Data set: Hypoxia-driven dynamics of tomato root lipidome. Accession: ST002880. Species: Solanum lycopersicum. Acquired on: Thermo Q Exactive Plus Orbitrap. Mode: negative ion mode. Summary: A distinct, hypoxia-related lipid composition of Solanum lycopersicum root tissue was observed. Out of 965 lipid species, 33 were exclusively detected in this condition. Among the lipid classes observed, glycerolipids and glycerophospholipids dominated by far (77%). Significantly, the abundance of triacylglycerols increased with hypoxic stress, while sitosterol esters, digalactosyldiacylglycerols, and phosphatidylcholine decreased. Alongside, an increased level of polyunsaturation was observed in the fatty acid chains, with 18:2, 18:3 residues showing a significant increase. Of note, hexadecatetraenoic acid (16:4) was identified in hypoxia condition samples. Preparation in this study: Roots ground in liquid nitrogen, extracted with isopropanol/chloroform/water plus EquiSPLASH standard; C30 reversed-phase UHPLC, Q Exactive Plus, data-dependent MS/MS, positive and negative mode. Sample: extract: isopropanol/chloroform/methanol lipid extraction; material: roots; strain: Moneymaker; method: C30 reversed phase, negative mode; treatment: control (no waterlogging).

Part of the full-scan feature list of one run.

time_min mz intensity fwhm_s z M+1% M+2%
18.83 119.923 1.4e5 270 - - -
18.83 723.536 1.2e5 10 1 45 -
18.86 115.879 1.5e5 34 - - -
18.86 158.969 1.2e5 8 - - -
18.86 148.938 1.2e5 50 - - -
18.86 144.959 9.2e4 272 - - -
18.88 100.925 5.5e5 24 - - -
18.88 230.986 7.9e4 29 - - -
18.91 112.980 2.2e5 22 - - -
18.91 115.915 1.7e5 49 - - -
18.91 158.967 1.6e5 24 - - -
18.91 144.916 9.4e4 43 - - -
18.91 116.886 8.7e4 37 - - -
18.94 134.921 2.5e5 26 - - -
18.94 170.832 1.1e5 27 - - -
18.94 146.930 7.9e4 30 - - -
18.96 101.932 7.4e5 54 1 8 -
18.96 874.663 2.6e5 16 1 49 17
18.96 294.179 8.4e4 22 - - -
18.96 144.928 8.2e4 27 - - -
18.99 782.571 2.2e5 10 1 42 -
18.99 113.024 1.3e5 18 - - -
19.04 627.457 6.6e5 11 1 43 7
19.04 673.462 1.3e5 14 1 52 -
19.04 112.998 7.8e4 53 - - -
19.07 144.865 8.3e4 94 - - -
19.10 946.690 9.2e4 8 1 54 -
19.12 842.636 4.7e5 10 1 57 21
19.12 158.968 1.5e5 26 - - -
19.12 796.586 1.4e5 10 1 44 -
19.15 117.924 2.0e5 50 - - -
19.15 956.615 1.1e5 10 1 57 -
19.15 144.928 8.3e4 29 - - -
19.18 158.981 1.3e5 54 - - -
19.18 939.681 1.0e5 19 - - -
19.18 940.684 1.0e5 18 - - -
19.23 223.028 9.2e4 18 - - -
19.26 115.961 1.2e5 32 - - -
19.26 159.041 1.1e5 10 - - -
19.28 782.562 8.9e4 11 - - -
19.28 737.530 8.9e4 10 1 68 -
19.28 783.564 8.1e4 8 - - -
19.31 313.079 2.4e5 13 - - -
19.31 165.040 2.1e5 13 - - -
19.31 668.584 1.7e5 10 1 46 -
19.34 239.060 2.1e5 14 - - -
19.39 112.945 1.6e5 14 - - -
19.39 115.879 1.4e5 13 - - -
19.39 158.909 1.2e5 11 - - -
19.39 116.886 8.4e4 37 - - -
19.42 100.925 6.0e5 58 - - -
19.42 144.928 8.6e4 32 - - -
19.44 115.916 1.5e5 42 - - -
19.44 115.941 1.1e5 147 - - -
19.47 133.922 8.3e5 37 - - -
19.47 134.921 2.3e5 18 - - -
19.47 158.892 9.8e4 38 - - -
19.50 874.663 1.7e5 14 1 54 20
19.50 115.959 1.5e5 18 - - -
19.50 158.968 1.5e5 22 - - -
19.50 159.039 1.3e5 48 - - -
19.50 116.968 9.2e4 67 - - -
19.52 113.023 2.3e5 11 - - -
19.58 884.639 2.9e5 11 1 57 -
19.60 766.582 8.7e5 11 1 46 13
19.60 698.594 8.4e5 10 1 47 12
19.60 798.520 1.1e5 13 1 73 -
19.63 812.572 8.1e5 11 1 66 18
19.63 652.588 1.0e5 13 - - -
19.66 101.932 7.0e5 14 - - -
19.66 158.981 1.4e5 40 - - -
19.66 144.928 8.2e4 35 - - -
19.68 541.420 2.2e5 16 1 41 -
19.68 116.886 8.8e4 29 - - -
19.71 842.592 3.8e5 13 1 55 18
19.71 671.547 1.9e5 10 1 34 -
19.74 113.023 2.4e5 32 - - -
19.74 115.915 1.4e5 19 - - -
19.74 159.039 1.3e5 70 - - -
19.76 158.968 1.3e5 30 - - -
19.79 641.472 1.3e5 19 1 51 -
19.79 180.972 9.2e4 46 - - -
19.79 257.908 7.9e4 62 - - -
19.84 872.639 3.2e5 13 1 57 20
19.84 112.980 2.0e5 22 - - -
19.84 116.924 1.3e5 46 - - -
19.87 226.978 3.2e5 72 - - -
19.87 246.982 9.0e4 66 - - -
19.87 856.651 8.6e4 11 1 58 -
19.90 101.932 6.9e5 14 - - -
19.90 121.028 2.3e5 361 - - -
19.90 771.514 2.2e5 14 1 68 25
19.90 112.980 2.1e5 30 - - -
19.90 101.923 1.8e5 270 - - -
19.90 826.597 1.8e5 11 1 53 -
19.90 112.989 1.5e5 64 - - -
19.90 817.520 9.6e4 10 - - -
19.90 144.916 8.1e4 16 - - -
19.90 104.634 8.1e4 8 - - -
20.00 134.921 1.9e5 16 - - -
20.00 332.855 1.2e5 115 - - -
20.03 133.922 8.2e5 24 - - -
20.03 130.928 4.0e5 34 - - -
20.03 784.586 3.0e5 10 1 48 21
20.03 117.924 1.9e5 30 - - -
20.03 115.915 1.5e5 35 - - -
20.06 998.722 1.6e5 11 1 51 -
20.06 158.968 1.3e5 35 - - -
20.16 644.181 1.5e5 30 1 37 -
20.19 112.945 1.8e5 37 - - -
20.19 158.910 1.2e5 48 - - -
20.22 729.503 1.5e5 13 1 49 -
20.22 158.981 1.4e5 29 - - -
20.24 100.924 5.6e5 8 - - -
20.27 112.981 2.5e5 18 - - -
20.30 118.923 8.4e5 61 - - -
20.30 112.980 2.1e5 43 - - -
20.30 641.473 1.1e5 18 1 46 -
20.30 158.892 8.9e4 19 - - -
20.38 158.968 1.7e5 64 - - -
20.38 116.923 9.4e4 90 - - -
20.40 712.610 1.7e5 14 1 59 -
20.40 780.597 1.5e5 19 1 48 -
20.40 826.588 1.3e5 19 1 65 37
20.43 210.916 1.8e5 61 - - -
20.43 118.931 1.5e5 174 - - -
20.43 156.894 1.4e5 194 - - -
20.43 159.893 1.4e5 134 - - -
20.43 583.136 9.5e4 42 - - -
20.43 161.893 9.1e4 110 - - -
20.43 294.950 8.3e4 40 - - -
20.46 100.925 6.6e5 16 - - -
20.46 219.878 4.3e5 51 - - -
20.46 220.877 4.2e5 80 - - -
20.46 213.910 4.1e5 51 - - -
20.46 336.856 3.9e5 59 - - -
20.46 216.879 3.5e5 130 - - -
20.46 190.888 3.2e5 19 - - -
20.46 334.855 3.2e5 54 - - -
20.46 224.880 2.7e5 70 - - -
20.46 221.878 2.6e5 40 - - -
20.46 333.856 2.4e5 61 - - -
20.46 102.931 2.3e5 134 - - -
20.46 162.892 2.3e5 139 - - -
20.46 128.927 2.2e5 272 - - -
20.46 188.887 2.2e5 19 - - -
20.46 160.892 1.7e5 107 - - -
20.46 338.858 1.6e5 59 - - -
20.46 335.856 1.6e5 59 - - -
20.46 163.032 1.4e5 27 - - -
20.46 189.888 1.3e5 16 - - -
20.46 274.896 1.3e5 14 - - -
20.46 248.960 1.2e5 30 - - -
20.46 186.887 1.2e5 22 - - -
20.46 242.906 1.1e5 18 - - -
20.46 214.909 1.0e5 56 - - -
20.46 280.898 9.6e4 30 - - -
20.46 655.488 9.4e4 16 - - -
20.46 290.866 9.2e4 18 - - -
20.46 209.849 9.1e4 16 - - -
20.46 158.892 8.8e4 14 - - -
20.46 115.925 8.4e4 94 - - -
20.46 150.888 8.2e4 26 - - -
20.46 190.880 8.0e4 11 - - -
20.46 206.850 7.9e4 21 - - -
20.48 222.878 6.6e5 67 - - -
20.48 218.877 2.9e5 16 - - -
20.48 157.900 2.7e5 48 - - -
20.48 187.888 1.8e5 74 - - -
20.48 184.889 1.8e5 53 - - -
20.48 135.894 1.8e5 30 - - -
20.48 192.890 1.2e5 27 - - -
20.48 164.895 1.1e5 67 - - -
20.48 196.878 1.1e5 16 - - -
20.48 339.038 8.2e4 26 - - -
20.48 246.824 8.1e4 34 - - -
20.48 210.848 8.0e4 19 - - -
20.51 114.933 8.8e5 139 - - -
20.51 136.890 4.9e5 32 - - -
20.51 131.914 3.1e5 270 1 13 -
20.51 228.905 2.3e5 67 - - -
20.51 330.857 2.0e5 59 - - -
20.51 115.924 1.9e5 273 - - -
20.51 158.981 1.5e5 40 - - -
20.51 782.524 1.4e5 11 1 75 -
20.51 842.671 1.2e5 16 1 78 -
20.51 116.931 1.2e5 272 - - -
20.51 162.024 1.1e5 14 - - -
20.51 636.593 1.1e5 8 - - -
20.51 144.928 9.7e4 50 - - -
20.54 117.918 7.5e5 139 - - -
20.54 130.928 4.7e5 24 - - -
20.54 160.917 4.7e5 136 - - -
20.54 134.921 2.5e5 30 - - -
20.54 115.879 1.7e5 61 - - -
20.54 212.849 1.3e5 14 - - -
20.54 956.666 1.1e5 16 1 58 -
20.54 134.926 1.1e5 269 - - -
20.54 119.933 8.4e4 22 - - -
20.56 142.928 7.6e5 26 - - -
20.56 117.924 2.4e5 38 - - -
20.56 115.915 1.7e5 48 - - -
20.56 116.924 1.1e5 27 - - -
20.56 144.916 1.0e5 46 - - -
20.59 577.499 3.0e5 10 1 36 -
20.62 159.040 1.2e5 34 - - -
20.62 869.609 9.4e4 19 - - -
20.64 857.551 8.6e5 10 1 57 20
20.64 814.588 2.4e5 10 1 66 25
20.64 700.610 2.4e5 10 1 47 -
20.64 768.597 2.3e5 10 1 58 -
20.64 737.594 1.7e5 10 1 39 -
20.64 925.539 9.0e4 11 1 56 -
20.67 100.925 5.3e5 13 - - -
20.67 783.600 1.1e5 10 1 47 -
20.70 165.040 3.7e5 11 - - -
20.70 313.079 2.8e5 11 1 18 -
20.70 879.636 2.0e5 11 1 55 22
20.72 239.059 3.6e5 11 - - -
20.72 223.028 1.2e5 13 - - -
20.75 870.622 1.3e5 13 1 53 -
20.75 898.654 9.9e4 10 1 61 -
20.75 763.610 8.7e4 11 - - -
20.78 158.981 1.5e5 21 - - -
20.80 130.928 3.5e5 16 - - -
20.80 826.587 2.6e5 10 1 69 20
20.83 133.922 7.6e5 13 - - -
20.83 780.598 3.1e5 10 1 46 -
20.83 712.610 2.9e5 10 1 57 17
20.86 856.607 1.3e5 13 1 49 -
20.86 159.040 1.1e5 16 - - -
20.88 753.550 6.2e5 10 1 50 13
20.88 799.540 4.6e5 8 1 42 19
20.94 113.023 2.4e5 14 - - -
20.94 680.584 1.2e5 10 1 48 -
20.99 146.922 3.2e5 275 - - -
21.02 551.199 1.3e5 37 - - -
21.04 112.946 1.8e5 18 - - -
21.04 597.189 1.8e5 63 - - -
21.07 113.024 1.2e5 10 - - -
21.10 527.447 2.3e5 10 1 40 -
21.10 335.856 1.1e5 29 - - -
21.10 555.435 8.8e4 16 - - -
21.12 883.624 2.1e5 8 1 62 24
21.12 929.630 1.2e5 11 1 66 -
21.12 867.636 8.4e4 10 1 59 -
21.12 666.604 8.4e4 10 - - -
21.15 872.684 3.2e5 10 1 45 10
21.15 198.864 8.4e4 27 - - -
21.18 118.923 8.3e5 11 - - -
21.18 333.856 1.5e5 30 - - -
21.18 798.602 8.0e4 8 - - -
21.20 133.922 8.2e5 22 - - -
21.20 100.925 5.5e5 19 - - -
21.20 130.928 4.2e5 32 - - -
21.20 259.901 3.0e5 29 - - -
21.20 113.023 2.7e5 38 - - -
21.20 256.906 1.5e5 29 - - -
21.20 158.967 1.4e5 22 - - -
21.20 116.968 9.3e4 32 - - -
21.20 158.892 8.2e4 16 - - -
21.23 200.858 7.5e5 29 - - -
21.23 176.912 1.8e5 21 - - -
21.23 128.927 1.6e5 30 - - -
21.23 637.590 1.5e5 10 1 65 18
21.23 115.915 1.5e5 42 - - -
21.23 115.960 1.3e5 34 - - -
21.23 159.039 1.2e5 27 - - -
21.23 407.169 1.1e5 40 - - -
21.23 122.023 1.1e5 373 - - -
21.26 902.694 3.5e5 14 1 54 23
21.28 696.615 3.0e5 11 1 44 12
21.28 112.988 2.3e5 40 - - -
21.28 764.602 1.8e5 11 1 59 19
21.28 116.931 1.1e5 30 - - -
21.31 134.893 8.5e5 21 - - -
21.31 810.601 6.7e5 11 1 56 16
21.31 117.918 5.9e5 154 - - -
21.31 112.998 9.6e4 30 - - -
21.34 100.925 4.9e5 8 - - -
21.36 115.878 1.3e5 14 - - -
21.36 144.916 7.9e4 22 - - -
21.39 336.856 2.3e5 30 1 18 42
21.39 974.723 1.8e5 10 1 56 27
21.39 201.858 1.6e5 30 - - -
21.39 332.855 9.8e4 29 - - -
21.39 145.040 9.7e4 288 - - -
21.42 100.925 5.1e5 18 - - -
21.42 115.924 1.3e5 47 - - -
21.42 158.981 1.3e5 43 - - -
21.44 115.916 1.3e5 21 - - -
21.44 829.618 9.2e4 8 - - -
21.47 870.668 8.4e5 10 1 50 18
21.47 984.645 1.6e5 10 1 64 31
21.47 938.655 8.1e4 10 - - -
21.50 115.916 1.0e5 8 - - -
21.52 649.557 6.5e5 10 1 55 16
21.52 752.602 1.7e5 11 1 49 -
21.52 909.639 1.3e5 16 1 68 -
21.52 655.488 8.9e4 10 1 50 -
21.55 684.615 4.3e5 10 1 48 16
21.58 947.531 9.5e4 10 1 56 -
21.60 146.922 3.2e5 38 - - -
21.60 935.656 1.4e5 18 1 51 -
21.60 981.661 8.2e4 10 1 64 -
21.66 158.892 8.1e4 13 - - -
21.68 158.983 9.1e4 27 - - -
21.71 810.592 5.2e5 10 1 58 16
21.71 764.602 5.1e5 10 1 53 16
21.71 198.864 9.3e4 26 - - -
21.74 112.981 2.0e5 34 - - -
21.74 112.946 1.6e5 26 - - -
21.74 900.670 1.1e5 10 - - -
21.74 115.880 1.0e5 22 - - -
21.74 158.909 9.2e4 39 - - -
21.76 113.024 1.3e5 18 - - -
21.76 256.906 1.3e5 29 - - -
21.76 332.855 1.0e5 27 - - -
21.76 112.998 8.6e4 29 - - -
21.79 226.978 3.4e5 29 - - -
21.79 303.899 1.9e5 29 1 24 -
21.79 334.855 1.8e5 31 - - -
21.79 330.857 1.5e5 21 - - -
21.79 274.896 8.3e4 27 - - -
21.82 115.960 1.1e5 29 - - -
21.82 902.694 1.1e5 16 1 55 -
21.82 714.626 8.2e4 8 1 53 -
21.85 112.980 2.1e5 42 - - -
21.85 115.915 1.2e5 21 - - -
21.87 912.670 2.9e5 11 1 52 15
21.87 134.921 1.9e5 29 - - -
21.90 112.945 1.7e5 29 - - -
21.93 133.922 6.5e5 26 - - -
21.95 113.925 8.6e5 10 - - -
21.98 165.040 2.9e5 10 - - -
21.98 136.890 2.9e5 63 - - -
21.98 870.623 2.4e5 13 1 50 20
21.98 313.079 2.0e5 11 - - -
21.98 680.618 2.0e5 10 1 52 -
21.98 116.968 8.2e4 29 - - -
22.01 134.893 8.1e5 10 - - -
22.01 840.603 6.6e5 14 1 63 21
22.01 794.613 6.6e5 13 1 48 14
22.01 239.059 3.6e5 11 - - -
22.01 699.578 1.9e5 10 1 45 -
22.01 223.028 1.4e5 10 - - -
22.09 900.670 6.1e5 11 1 57 18
22.09 854.629 2.4e5 10 - - -
22.14 682.599 3.7e5 10 1 41 10
22.14 112.998 7.9e4 26 - - -
22.17 881.651 6.2e5 11 1 57 17
22.17 884.685 1.8e5 11 1 53 -
22.19 158.981 9.3e4 18 - - -
22.22 113.925 6.0e5 6 - - -
22.22 569.451 3.2e5 16 1 47 -
22.22 843.636 1.2e5 11 - - -
22.22 615.457 9.4e4 11 1 44 -
22.22 925.614 8.4e4 11 1 77 -
22.25 146.922 3.3e5 47 - - -
22.25 856.640 1.3e5 11 - - -
22.30 158.981 1.1e5 39 - - -
22.33 812.618 5.3e5 10 1 56 16
22.33 855.636 2.6e5 11 - - -
22.33 112.946 1.8e5 27 - - -
22.33 698.631 1.5e5 8 1 49 -
22.33 115.916 1.0e5 26 - - -
22.33 817.621 8.9e4 11 1 51 -
22.35 113.024 1.3e5 18 - - -
22.35 158.911 9.1e4 18 - - -
22.35 598.191 8.1e4 35 - - -
22.38 113.925 8.7e5 19 - - -
22.38 200.858 6.3e5 21 - - -
22.38 259.901 2.6e5 21 - - -
22.38 643.179 2.4e5 47 1 52 -
22.38 336.856 2.4e5 19 - - -
22.38 131.034 1.7e5 849 - - -
22.38 201.858 1.3e5 21 - - -
22.38 335.856 1.2e5 18 - - -
22.38 115.879 1.1e5 27 - - -
22.38 115.961 9.6e4 19 - - -
22.38 338.858 9.4e4 16 - - -
22.38 159.041 9.0e4 19 - - -
22.38 212.849 8.6e4 18 - - -
22.38 198.864 7.9e4 16 - - -
22.41 218.877 1.8e5 76 - - -
22.43 710.631 2.3e5 8 1 45 -
22.43 303.899 1.2e5 19 1 28 -
22.43 439.052 1.2e5 19 1 32 -
22.46 437.206 1.1e5 79 - - -
22.46 778.618 9.3e4 13 1 43 -
22.46 332.855 8.8e4 19 - - -
22.49 199.850 1.6e5 21 - - -
22.51 883.653 1.0e5 8 - - -
22.54 112.980 2.1e5 29 - - -
22.54 131.060 1.9e5 214 - - -
22.54 888.670 1.5e5 8 1 36 -
22.54 808.629 1.4e5 21 1 46 -
22.57 854.618 1.9e5 18 - - -
22.57 682.599 1.4e5 8 1 28 -
22.59 843.636 4.3e5 13 1 57 -
